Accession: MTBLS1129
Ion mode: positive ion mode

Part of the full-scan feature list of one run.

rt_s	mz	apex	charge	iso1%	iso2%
441	407.275	3.3e3	-	-	-
441	494.313	5.2e3	-	-	-
441	709.496	3.4e3	-	-	-
441	133.063	4.8e3	-	-	-
442	471.332	3.4e3	-	-	-
442	488.362	2.3e4	-	-	-
442	326.306	1.4e4	1	23	-
442	348.285	3.5e3	-	-	-
443	428.333	5.4e3	-	-	-
443	299.257	6.5e3	-	-	-
443	437.191	5.3e3	1	26	-
443	472.360	4.9e3	-	-	-
443	359.237	3.7e3	-	-	-
443	362.239	3.5e3	-	-	-
443	552.407	3.4e3	-	-	-
443	186.981	3.3e3	-	-	-
444	410.763	4.0e3	-	-	-
444	383.204	3.6e3	-	-	-
444	516.381	3.4e3	-	-	-
444	478.327	7.2e3	-	-	-
444	751.393	1.8e4	1	42	15
444	184.985	8.8e3	-	-	-
444	496.337	4.2e3	-	-	-
444	709.489	3.9e3	-	-	-
444	601.310	3.8e3	1	30	-
445	514.327	1.5e4	-	-	-
445	587.463	6.1e3	-	-	-
445	337.105	4.0e3	-	-	-
445	561.445	3.3e3	1	43	-
445	538.385	7.3e3	1	24	-
445	515.340	5.2e3	-	-	-
445	733.397	3.8e3	-	-	-
446	369.188	6.7e3	-	-	-
446	308.189	6.1e3	-	-	-
446	614.482	3.6e3	-	-	-
446	560.374	3.5e3	-	-	-
446	333.239	3.4e3	-	-	-
446	326.162	4.7e3	-	-	-
446	182.961	4.2e3	-	-	-
446	708.495	9.5e3	-	-	-
